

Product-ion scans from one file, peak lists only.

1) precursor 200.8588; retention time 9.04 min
- weak (below 10%): 115.9208, 180.9907
- medium (10-40%): 99.9260, 116.9210
- strong (above 40% of base peak): 200.8592

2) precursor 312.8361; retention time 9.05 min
- weak (below 10%): 99.9257, 116.9287, 222.8409, 292.9833
- medium (10-40%): 200.8590
- strong (above 40% of base peak): 115.9209, 144.9236

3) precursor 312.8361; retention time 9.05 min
- weak (below 10%): 222.8409
- medium (10-40%): 200.8589, 292.9834
- strong (above 40% of base peak): 115.9208, 144.9236

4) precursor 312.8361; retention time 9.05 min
- weak (below 10%): 222.8407
- medium (10-40%): 200.8587, 292.9832
- strong (above 40% of base peak): 115.9207, 144.9233

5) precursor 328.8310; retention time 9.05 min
- strong (above 40% of base peak): 328.8311

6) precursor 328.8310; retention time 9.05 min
- medium (10-40%): 144.9236
- strong (above 40% of base peak): 99.9259, 115.9209, 116.9287

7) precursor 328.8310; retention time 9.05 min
- strong (above 40% of base peak): 99.9259, 115.9209, 116.9287

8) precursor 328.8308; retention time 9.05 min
- medium (10-40%): 144.9235
- strong (above 40% of base peak): 99.9258, 115.9209, 116.9287

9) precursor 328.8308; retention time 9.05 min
- strong (above 40% of base peak): 99.9257, 115.9205, 116.9284

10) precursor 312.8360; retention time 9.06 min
- weak (below 10%): 99.9256, 222.8409, 292.9834
- medium (10-40%): 200.8590
- strong (above 40% of base peak): 115.9208, 144.9236

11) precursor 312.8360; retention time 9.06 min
- weak (below 10%): 222.8408
- medium (10-40%): 200.8589, 292.9833
- strong (above 40% of base peak): 115.9208, 144.9236

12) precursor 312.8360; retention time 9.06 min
- weak (below 10%): 222.8407
- medium (10-40%): 200.8591, 292.9834
- strong (above 40% of base peak): 115.9208, 144.9236

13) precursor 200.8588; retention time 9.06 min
- weak (below 10%): 115.9205, 180.9905
- medium (10-40%): 99.9257, 116.9206
- strong (above 40% of base peak): 200.8589

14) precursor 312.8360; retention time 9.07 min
- weak (below 10%): 112.9857, 113.9263, 117.9190, 117.9286, 132.9234, 136.8916, 139.9444, 145.9235, 146.9659, 183.9342, 312.8359
- medium (10-40%): 99.9258, 100.9336, 116.9210, 134.8946, 144.9234
- strong (above 40% of base peak): 115.9207, 116.9284

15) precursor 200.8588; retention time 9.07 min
- weak (below 10%): 115.9205, 180.9905
- medium (10-40%): 99.9257, 116.9207
- strong (above 40% of base peak): 200.8588

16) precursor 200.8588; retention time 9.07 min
- weak (below 10%): 115.9208, 180.9908
- medium (10-40%): 99.9259, 116.9210
- strong (above 40% of base peak): 200.8592

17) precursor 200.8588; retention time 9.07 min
- weak (below 10%): 115.9209, 180.9906
- medium (10-40%): 99.9259, 116.9210
- strong (above 40% of base peak): 200.8592

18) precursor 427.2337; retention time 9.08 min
- strong (above 40% of base peak): 427.2335

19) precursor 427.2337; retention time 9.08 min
- weak (below 10%): 99.9258, 115.9208, 173.9446, 174.9525, 176.8952, 177.9032, 194.9059, 342.9796, 412.2104
- strong (above 40% of base peak): 427.2340

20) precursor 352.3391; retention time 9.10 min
- weak (below 10%): 90.9766, 116.1069
- medium (10-40%): 88.0757, 111.0202, 112.0179, 136.0216, 138.9953, 139.9879, 141.9585, 141.9834, 154.9902, 171.1491, 172.9563, 184.9855, 205.0171, 256.2997
- strong (above 40% of base peak): 101.0709, 110.0200, 144.9821, 146.9803, 182.9852, 352.3391

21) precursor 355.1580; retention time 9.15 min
- strong (above 40% of base peak): 355.1580

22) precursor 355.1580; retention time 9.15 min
- medium (10-40%): 99.9258, 115.9208, 116.9286
- strong (above 40% of base peak): 355.1585

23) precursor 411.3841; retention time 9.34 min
- medium (10-40%): 365.3788
- strong (above 40% of base peak): 411.3847

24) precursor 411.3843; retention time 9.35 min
- strong (above 40% of base peak): 411.3842

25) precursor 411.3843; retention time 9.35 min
- medium (10-40%): 365.3791
- strong (above 40% of base peak): 411.3849

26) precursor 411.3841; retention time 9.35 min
- medium (10-40%): 365.3788
- strong (above 40% of base peak): 411.3847

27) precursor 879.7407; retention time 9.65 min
- weak (below 10%): 67.0543, 69.0699, 79.0542, 81.0699, 83.0855, 93.0699, 95.0855, 97.1011, 107.0854, 109.1011, 121.1012, 135.1168, 575.5038, 597.4845, 603.5354, 625.5162
- strong (above 40% of base peak): 879.7409

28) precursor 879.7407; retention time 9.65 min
- weak (below 10%): 67.0543, 69.0699, 79.0543, 81.0699, 83.0855, 93.0699, 95.0855, 97.1012, 107.0855, 109.1011, 121.1012, 135.1169, 575.5035, 597.4846, 603.5350, 625.5161
- strong (above 40% of base peak): 879.7414

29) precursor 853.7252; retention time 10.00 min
- weak (below 10%): 67.0543, 69.0700, 71.0856, 79.0543, 81.0699, 83.0855, 85.1012, 93.0700, 95.0855, 97.1012, 107.0856, 109.1012, 121.1013, 123.1168, 135.1168, 549.4878, 571.4698, 575.5025, 577.5182, 597.4850, 599.5003
- strong (above 40% of base peak): 853.7255

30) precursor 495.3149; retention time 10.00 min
- weak (below 10%): 493.3205
- strong (above 40% of base peak): 495.3150

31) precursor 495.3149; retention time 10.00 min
- weak (below 10%): 115.9209
- medium (10-40%): 99.9260, 116.9288
- strong (above 40% of base peak): 495.3154

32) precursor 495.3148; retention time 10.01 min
- weak (below 10%): 115.9207
- medium (10-40%): 99.9259, 116.9286
- strong (above 40% of base peak): 495.3154

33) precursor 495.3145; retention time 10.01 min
- weak (below 10%): 115.9208
- medium (10-40%): 99.9259, 116.9286
- strong (above 40% of base peak): 495.3148

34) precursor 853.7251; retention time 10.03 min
- weak (below 10%): 67.0543, 69.0700, 71.0856, 79.0542, 81.0699, 83.0855, 85.1012, 93.0699, 95.0855, 97.1012, 107.0855, 109.1012, 121.1012, 123.1167, 135.1169, 571.4690, 575.5038, 577.5168, 597.4849, 599.5000
- strong (above 40% of base peak): 853.7252

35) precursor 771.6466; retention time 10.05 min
- weak (below 10%): 57.0701, 69.0699, 71.0856, 81.0699, 83.0855, 85.1012, 95.0855, 515.4066, 517.4225
- strong (above 40% of base peak): 771.6479

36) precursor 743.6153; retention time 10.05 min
- strong (above 40% of base peak): 743.6155

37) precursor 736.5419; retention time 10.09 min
- strong (above 40% of base peak): 736.5416

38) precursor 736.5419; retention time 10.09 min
- medium (10-40%): 74.0601, 736.5416
- strong (above 40% of base peak): 74.0964

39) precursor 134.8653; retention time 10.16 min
- weak (below 10%): 99.9258, 117.9186
- strong (above 40% of base peak): 134.8660

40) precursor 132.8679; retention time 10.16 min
- strong (above 40% of base peak): 115.9209, 132.8681

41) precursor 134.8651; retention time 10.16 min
- strong (above 40% of base peak): 132.8678, 134.8652

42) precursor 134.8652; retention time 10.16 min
- weak (below 10%): 99.9257, 117.9184
- strong (above 40% of base peak): 134.8657

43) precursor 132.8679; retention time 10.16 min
- strong (above 40% of base peak): 115.9209, 132.8680

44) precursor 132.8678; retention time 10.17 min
- strong (above 40% of base peak): 115.9209, 132.8680

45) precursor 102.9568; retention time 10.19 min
- strong (above 40% of base peak): 101.9241

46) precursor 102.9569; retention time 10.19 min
- strong (above 40% of base peak): 102.9568

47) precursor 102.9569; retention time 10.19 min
- strong (above 40% of base peak): 101.9240

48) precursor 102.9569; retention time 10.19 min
- strong (above 40% of base peak): 101.9240

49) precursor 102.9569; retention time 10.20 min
- strong (above 40% of base peak): 101.9242

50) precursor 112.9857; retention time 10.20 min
- strong (above 40% of base peak): 112.9857

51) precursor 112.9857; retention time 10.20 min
- weak (below 10%): 112.9856
- strong (above 40% of base peak): 68.9954

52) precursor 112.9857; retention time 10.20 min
- weak (below 10%): 112.9856
- strong (above 40% of base peak): 68.9954

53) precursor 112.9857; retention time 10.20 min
- weak (below 10%): 84.9905, 112.9857
- strong (above 40% of base peak): 68.9954

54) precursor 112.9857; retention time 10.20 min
- weak (below 10%): 112.9857
- strong (above 40% of base peak): 68.9955

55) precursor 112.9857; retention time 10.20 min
- weak (below 10%): 112.9858
- strong (above 40% of base peak): 68.9955

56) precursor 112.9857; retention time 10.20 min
- weak (below 10%): 112.9857
- strong (above 40% of base peak): 68.9955

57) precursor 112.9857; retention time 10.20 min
- weak (below 10%): 84.9905, 112.9856
- strong (above 40% of base peak): 68.9954

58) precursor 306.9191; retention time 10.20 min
- weak (below 10%): 238.9317
- medium (10-40%): 112.9858, 170.9444
- strong (above 40% of base peak): 102.9570

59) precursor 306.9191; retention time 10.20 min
- medium (10-40%): 242.9863
- strong (above 40% of base peak): 102.9570

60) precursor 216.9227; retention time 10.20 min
- medium (10-40%): 90.9766
- strong (above 40% of base peak): 80.9479

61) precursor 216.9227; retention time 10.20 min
- medium (10-40%): 90.9766
- strong (above 40% of base peak): 80.9479

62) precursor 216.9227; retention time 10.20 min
- medium (10-40%): 90.9767
- strong (above 40% of base peak): 80.9479

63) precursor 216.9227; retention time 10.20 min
- medium (10-40%): 90.9767
- strong (above 40% of base peak): 80.9479
